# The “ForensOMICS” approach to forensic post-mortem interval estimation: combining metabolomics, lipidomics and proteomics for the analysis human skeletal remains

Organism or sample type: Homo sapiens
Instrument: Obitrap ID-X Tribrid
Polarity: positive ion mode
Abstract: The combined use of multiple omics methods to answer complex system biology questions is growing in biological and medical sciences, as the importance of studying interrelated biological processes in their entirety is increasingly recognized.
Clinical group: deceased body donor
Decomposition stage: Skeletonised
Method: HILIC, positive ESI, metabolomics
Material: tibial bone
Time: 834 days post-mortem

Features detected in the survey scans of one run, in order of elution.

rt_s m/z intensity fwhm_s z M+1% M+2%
204 246.108 8.2e4 4 - - -
204 371.240 7.7e4 3 - - -
204 400.218 7.5e4 5 - - -
204 185.128 7.3e4 10 - - -
204 271.176 7.0e4 5 - - -
204 539.717 7.0e4 6 - - -
204 542.329 6.9e4 4 - - -
204 398.239 6.8e4 4 - - -
204 556.440 6.7e4 9 - - -
204 923.636 6.7e4 8 - - -
204 484.276 6.5e4 5 - - -
204 611.052 6.5e4 6 3 69 -
204 240.134 1.6e5 5 - - -
204 458.260 7.4e4 7 - - -
204 581.701 7.0e4 8 3 101 -
205 286.186 1.3e5 3 - - -
205 268.090 1.1e5 5 - - -
205 273.191 9.8e4 3 - - -
205 231.083 8.2e4 3 - - -
205 612.425 8.0e4 6 3 67 -
205 252.095 6.6e4 6 - - -
206 250.116 3.7e5 4 - - -
206 513.386 2.8e5 6 - - -
206 494.811 1.6e5 20 - - -
206 734.519 1.5e5 3 - - -
206 749.036 1.5e5 3 - - -
206 843.580 1.2e5 3 - - -
206 682.997 1.2e5 5 - - -
206 508.456 1.1e5 4 - - -
206 593.087 8.7e4 6 - - -
206 426.234 8.1e4 4 - - -
206 298.175 7.9e4 5 - - -
206 636.444 7.9e4 3 - - -
206 797.997 7.6e4 4 - - -
206 269.160 7.0e4 8 - - -
206 383.265 6.9e4 7 - - -
206 410.239 6.6e4 6 - - -
206 625.727 6.5e4 11 - - -
206 815.076 6.5e4 5 - - -
207 229.165 1.1e5 5 - - -
207 142.097 1.1e5 6 - - -
207 315.238 7.2e4 4 - - -
207 184.108 1.3e5 6 - - -
207 373.208 7.2e4 8 - - -
208 328.149 3.1e5 6 - - -
208 272.160 2.9e5 6 - - -
208 294.142 1.9e5 6 - - -
208 238.118 1.3e5 8 - - -
208 139.086 1.3e5 6 - - -
208 167.081 1.2e5 7 - - -
208 453.343 9.1e4 6 - - -
208 350.132 8.7e4 6 - - -
208 255.133 8.5e4 6 - - -
208 170.092 7.9e4 6 - - -
209 210.084 3.5e5 5 - - -
209 114.055 1.3e5 6 - - -
209 131.081 1.2e5 6 - - -
209 171.076 1.0e5 5 - - -
209 152.081 6.8e4 6 - - -
209 177.077 6.8e4 6 - - -
209 655.879 6.6e4 5 - - -
209 498.255 6.6e4 4 - - -
209 102.055 2.9e5 5 - - -
209 129.102 2.4e5 5 - - -
209 229.098 2.2e5 4 - - -
209 280.128 7.3e4 8 - - -
209 251.080 7.3e4 2 - - -
209 194.089 7.1e4 4 - - -
210 412.219 6.9e4 17 - - -
210 311.134 1.9e5 5 1 19 -
210 324.116 1.0e5 10 - - -
210 155.081 9.8e4 6 - - -
211 282.144 3.5e5 6 1 15 -
211 302.134 1.9e5 10 1 15 -
211 138.066 1.7e5 5 - - -
211 254.149 1.2e5 6 - - -
211 227.102 7.8e4 6 - - -
211 511.286 6.8e4 7 - - -
212 528.313 1.3e5 7 1 36 -
212 156.138 1.2e5 6 - - -
213 295.137 3.4e5 7 1 13 -
213 343.161 1.3e5 6 - - -
213 269.128 2.5e5 6 1 24 -
213 140.070 1.3e5 9 - - -
213 140.081 8.6e4 5 - - -
215 331.142 7.7e4 6 - - -
215 386.239 6.4e4 8 - - -
215 273.155 2.1e5 7 - - -
215 172.108 1.8e5 6 - - -
215 228.134 1.5e5 6 - - -
215 210.080 1.3e5 5 - - -
215 879.610 1.3e5 5 - - -
215 266.112 8.6e4 20 - - -
215 389.257 8.5e4 14 - - -
215 399.223 8.4e4 6 - - -
215 311.170 7.9e4 6 - - -
215 318.213 7.9e4 6 - - -
215 800.558 7.2e4 3 - - -
215 227.138 7.1e4 7 - - -
215 317.181 6.7e4 6 - - -
215 478.190 6.5e4 5 - - -
215 442.265 6.5e4 7 - - -
216 458.224 8.2e4 7 - - -
217 398.203 1.8e5 4 1 17 -
217 215.102 1.5e5 5 - - -
217 420.185 7.8e4 5 - - -
217 357.224 1.9e5 6 - - -
217 229.118 1.8e5 6 - - -
217 246.169 1.4e5 7 - - -
217 237.084 1.3e5 4 - - -
217 456.208 1.1e5 3 - - -
217 169.097 9.2e4 6 - - -
217 341.181 8.7e4 6 - - -
217 115.075 8.2e4 5 - - -
217 456.256 7.2e4 4 - - -
217 175.120 7.1e4 5 - - -
217 204.086 6.8e4 7 - - -
217 150.058 6.7e4 5 - - -
217 212.139 6.4e4 5 - - -
218 173.092 8.2e4 5 - - -
218 217.154 1.3e5 5 - - -
218 321.116 7.8e4 5 - - -
219 135.091 3.7e5 5 1 10 -
219 281.124 3.2e5 5 - - -
219 321.153 2.6e5 7 1 15 -
219 604.503 1.9e5 6 1 40 -
219 186.076 1.6e5 8 - - -
219 226.068 1.6e5 6 - - -
219 251.100 1.3e5 5 - - -
219 349.148 9.7e4 5 - - -
219 358.208 7.7e4 7 - - -
219 236.102 7.3e4 5 - - -
220 299.171 3.5e5 8 1 12 -
220 268.128 2.9e5 5 - - -
220 264.180 2.1e5 5 1 18 -
220 122.096 2.1e5 5 - - -
220 513.816 2.0e5 5 1 19 -
220 290.110 1.8e5 5 - - -
220 188.128 1.2e5 5 - - -
220 134.096 7.1e4 8 - - -
220 667.307 7.1e4 5 - - -
220 573.849 1.7e5 5 - - -
221 225.123 8.8e4 6 - - -
221 281.160 6.9e4 7 - - -
221 197.128 6.9e4 6 - - -
221 300.155 2.2e5 6 1 17 -
221 322.137 8.8e4 7 - - -
221 337.149 7.1e4 13 - - -
222 244.128 1.3e5 7 - - -
223 285.155 1.8e5 7 - - -
223 307.137 1.2e5 6 - - -
223 254.113 1.1e5 8 - - -
223 369.249 9.0e4 8 - - -
224 139.086 7.0e4 6 - - -
224 252.095 1.9e5 5 - - -
224 286.139 1.4e5 6 - - -
224 167.081 7.8e4 4 - - -
225 269.112 1.1e5 6 - - -
225 128.070 1.3e5 5 - - -
226 308.121 2.2e5 5 - - -
226 242.113 1.0e5 28 - - -
226 385.208 8.4e4 7 - - -
226 597.749 8.1e4 14 - - -
226 312.141 7.3e4 5 - - -
226 279.133 6.7e4 3 - - -
227 240.134 3.0e5 9 - - -
227 105.069 2.0e5 5 - - -
227 256.128 1.6e5 6 - - -
227 616.958 1.3e5 3 - - -
227 314.170 1.2e5 5 - - -
227 279.106 1.2e5 3 - - -
227 238.118 1.1e5 8 - - -
227 262.115 1.0e5 7 - - -
227 298.175 8.8e4 9 - - -
227 240.097 8.8e4 4 - - -
227 169.133 8.5e4 6 - - -
227 160.108 7.9e4 5 - - -
227 223.107 7.4e4 9 - - -
227 607.762 7.2e4 19 - - -
227 383.229 7.0e4 7 - - -
227 298.186 6.8e4 8 - - -
227 227.102 6.7e4 10 - - -
227 965.715 6.5e4 10 - - -
227 466.190 6.4e4 4 - - -
227 143.081 7.8e4 6 - - -
229 607.428 1.6e5 5 - - -
229 568.733 1.4e5 2 - - -
229 578.412 1.4e5 5 - - -
229 217.096 1.1e5 5 - - -
229 259.139 9.7e4 16 - - -
229 186.123 8.1e4 8 - - -
229 666.466 7.6e4 7 - - -
229 511.827 7.6e4 4 - - -
229 166.097 1.9e5 6 - - -
229 667.307 1.0e5 6 1 56 -
229 531.255 7.2e4 6 - - -
230 198.079 3.3e5 5 - - -
230 174.069 6.4e4 5 - - -
231 194.092 6.7e4 4 - - -
231 243.144 6.4e4 6 - - -
